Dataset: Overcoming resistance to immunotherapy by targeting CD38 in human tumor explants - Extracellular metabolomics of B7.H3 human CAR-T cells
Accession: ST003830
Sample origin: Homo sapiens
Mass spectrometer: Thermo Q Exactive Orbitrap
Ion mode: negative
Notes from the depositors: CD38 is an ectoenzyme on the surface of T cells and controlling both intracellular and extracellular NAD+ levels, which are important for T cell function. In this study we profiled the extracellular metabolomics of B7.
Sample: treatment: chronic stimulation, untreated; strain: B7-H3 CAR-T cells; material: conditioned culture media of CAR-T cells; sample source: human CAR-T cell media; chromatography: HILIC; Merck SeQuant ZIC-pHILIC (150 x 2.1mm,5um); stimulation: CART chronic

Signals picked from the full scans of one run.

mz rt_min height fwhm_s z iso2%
201.040 9.73 1.3e6 20 1 -
203.019 9.73 1.1e6 10 - -
257.033 9.73 7.7e5 9 - -
251.040 9.73 7.1e5 24 - -
314.965 9.73 7.0e5 16 - -
236.987 9.73 6.8e5 14 - -
175.061 9.73 6.3e5 10 - -
285.986 9.73 5.9e5 10 - -
159.041 9.73 5.0e5 25 - -
171.030 9.73 4.5e5 13 - -
204.051 9.73 3.9e5 9 - -
364.057 9.73 3.6e5 16 - -
468.958 9.73 2.7e5 51 - -
176.056 9.73 2.7e5 8 - -
104.031 9.73 2.5e5 8 - -
144.030 9.73 2.5e5 24 - -
185.009 9.73 2.4e5 17 - -
288.053 9.73 2.4e5 8 - -
313.969 9.73 2.4e5 12 - -
305.032 9.73 2.3e5 21 - -
278.068 9.73 2.2e5 8 - -
289.067 9.73 2.2e5 20 - -
391.982 9.73 2.2e5 12 - -
191.010 9.73 2.2e5 17 - -
295.067 9.73 2.0e5 28 - -
533.134 9.73 2.0e5 6 - -
190.035 9.75 1.1e6 24 - -
273.070 9.75 9.5e5 6 1 -
108.042 9.75 9.1e5 10 - -
217.063 9.75 7.4e5 7 - -
382.100 9.75 6.4e5 9 1 -
245.046 9.75 4.6e5 9 - -
208.009 9.75 4.0e5 9 - -
248.041 9.75 3.9e5 8 - -
234.061 9.75 3.2e5 12 - -
295.093 9.75 2.5e5 12 - -
292.083 9.75 2.3e5 8 - -
222.991 9.75 2.3e5 24 - -
371.986 9.75 2.2e5 21 - -
148.061 9.75 2.1e5 24 - -
505.012 9.75 2.0e5 21 - -
246.042 9.77 1.8e6 9 - -
105.038 9.77 1.0e6 9 - -
276.053 9.77 8.8e5 7 - -
391.088 9.77 6.1e5 22 - -
153.019 9.77 5.8e5 18 - -
266.998 9.77 4.0e5 8 - -
427.035 9.77 3.8e5 20 - -
213.017 9.77 3.0e5 14 - -
164.028 9.77 3.0e5 13 - -
138.019 9.77 2.2e5 40 - -
170.997 9.77 2.1e5 32 - -
198.040 9.77 2.0e5 20 - -
366.056 9.77 2.0e5 15 - -
214.048 9.79 2.2e6 10 1 12
304.048 9.79 1.1e6 8 - -
127.999 9.79 8.8e5 22 - -
379.068 9.79 7.1e5 16 - -
292.067 9.79 6.9e5 16 - -
215.019 9.79 5.6e5 17 - -
377.072 9.79 5.5e5 20 1 -
344.976 9.79 5.1e5 15 - -
461.074 9.79 4.4e5 24 - -
162.040 9.79 4.2e5 25 - -
349.077 9.79 3.8e5 20 - -
405.067 9.79 3.4e5 21 - -
303.051 9.79 3.1e5 12 - -
77.028 9.79 3.0e5 10 - -
322.004 9.79 2.7e5 33 - -
395.083 9.79 2.2e5 23 - -
320.062 9.79 2.0e5 16 - -
374.967 9.79 2.0e5 14 - -
409.098 9.81 1.1e6 21 1 -
321.046 9.81 8.0e5 21 1 -
152.002 9.81 4.1e5 10 - -
360.055 9.81 3.9e5 15 1 -
240.062 9.81 3.2e5 9 - -
242.067 9.81 2.7e5 13 - -
409.025 9.81 2.3e5 24 - -
249.061 9.81 2.3e5 15 - -
169.014 9.81 2.2e5 45 - -
146.050 9.83 1.7e6 12 - -
146.053 9.83 7.8e5 12 - -
488.161 9.83 6.0e5 12 - -
333.046 9.83 3.4e5 21 - -
139.003 9.83 3.1e5 16 - -
337.050 9.83 2.9e5 13 - -
208.020 9.83 2.6e5 15 - -
528.079 9.83 2.5e5 10 - -
506.098 9.83 2.5e5 10 - -
207.051 9.83 2.1e5 13 - -
147.043 9.85 1.2e6 10 - -
144.006 9.85 9.6e5 33 - -
353.036 9.85 7.4e5 12 1 -
159.030 9.85 6.3e5 18 - -
315.068 9.85 6.1e5 9 1 -
202.072 9.85 4.4e5 12 - -
293.098 9.85 4.2e5 10 - -
205.035 9.85 3.6e5 16 - -
151.056 9.85 3.1e5 10 - -
282.993 9.85 2.3e5 32 - -
397.988 9.85 2.3e5 12 - -
276.044 9.85 2.0e5 12 - -
290.051 9.87 1.4e6 13 1 -
246.061 9.87 8.1e5 12 - -
321.094 9.87 4.0e5 10 - -
107.066 9.87 3.9e5 12 - -
117.036 9.87 3.6e5 5 - -
276.072 9.87 3.2e5 14 - -
182.058 9.87 2.6e5 12 - -
264.982 9.87 2.4e5 28 - -
372.970 9.89 1.8e6 32 1 -
331.055 9.89 9.5e5 9 1 -
359.044 9.89 8.8e5 13 - -
184.001 9.89 7.3e5 12 - -
134.049 9.89 5.8e5 9 - -
187.024 9.89 5.8e5 20 - -
343.123 9.89 5.1e5 10 - -
228.051 9.89 4.0e5 12 - -
232.082 9.89 3.8e5 12 - -
172.061 9.89 3.8e5 10 - -
188.056 9.89 3.2e5 22 - -
231.014 9.89 3.1e5 15 - -
375.018 9.89 3.0e5 12 - -
327.996 9.89 2.7e5 10 - -
346.058 9.89 2.2e5 10 - -
297.022 9.91 2.3e6 12 1 9
275.040 9.91 1.5e6 21 - -
250.019 9.91 6.9e5 12 - -
407.178 9.91 3.8e5 8 - -
186.025 9.91 3.7e5 13 - -
274.056 9.91 3.7e5 14 - -
450.948 9.91 3.6e5 28 - -
218.066 9.91 3.5e5 22 - -
146.000 9.91 3.2e5 10 - -
320.011 9.91 3.1e5 15 - -
321.141 9.91 3.0e5 7 - -
249.023 9.91 2.6e5 16 - -
247.093 9.91 2.3e5 10 - -
186.040 9.92 1.5e6 9 - -
265.056 9.92 4.1e5 32 - -
232.046 9.92 2.5e5 27 - -
197.958 9.92 2.1e5 55 - -
411.058 9.94 3.9e5 18 - -
113.024 9.96 2.0e6 121 - -
75.009 9.96 2.0e6 6 - -
189.040 9.96 5.7e5 13 - -
267.072 9.96 3.9e5 12 - -
239.114 9.96 2.3e5 10 - -
407.083 9.96 2.2e5 37 - -
323.047 9.98 5.8e5 7 - -
433.079 9.98 5.3e5 24 - -
345.027 9.98 3.3e5 12 - -
257.125 9.98 2.9e5 13 - -
317.039 9.98 2.3e5 5 - -
198.954 10.00 6.8e5 59 - -
371.974 10.00 4.7e5 33 - -
270.988 10.00 3.8e5 13 - -
300.048 10.00 2.9e5 12 - -
342.960 10.00 2.2e5 22 - -
160.061 10.02 1.1e6 10 - -
309.031 10.02 5.6e5 8 - -
133.027 10.02 4.8e5 10 - -
303.023 10.02 4.0e5 9 - -
89.035 10.02 2.2e5 9 - -
114.019 10.04 1.8e6 12 - -
175.047 10.04 1.2e6 9 - -
292.060 10.04 4.9e5 8 - -
442.069 10.04 4.7e5 7 - -
330.066 10.04 4.4e5 7 - -
169.986 10.04 3.8e5 9 - -
236.003 10.04 3.5e5 9 - -
278.051 10.04 3.4e5 14 - -
201.051 10.04 3.4e5 10 - -
276.036 10.04 3.3e5 10 - -
335.062 10.04 2.6e5 15 - -
377.053 10.04 2.4e5 30 - -
214.035 10.04 2.3e5 12 - -
427.089 10.04 2.1e5 16 - -
346.039 10.06 5.3e5 12 - -
202.035 10.06 3.2e5 13 - -
331.013 10.06 2.7e5 9 - -
224.023 10.08 5.4e5 9 - -
102.019 10.08 4.3e5 31 - -
212.020 10.08 3.9e5 13 - -
477.068 10.08 2.8e5 24 - -
132.070 10.08 2.4e5 8 - -
368.021 10.08 2.3e5 9 - -
305.995 10.08 2.2e5 13 - -
181.014 10.08 2.2e5 20 - -
455.085 10.10 3.9e5 9 - -
117.036 10.10 3.0e5 17 - -
474.095 10.10 2.8e5 7 - -
474.146 10.10 2.6e5 13 - -
459.007 10.10 2.6e5 18 - -
409.079 10.10 2.1e5 18 - -
423.048 10.10 2.0e5 7 - -
319.075 10.12 2.4e6 9 1 5
171.006 10.12 1.5e6 9 1 -
363.073 10.12 1.5e6 18 - -
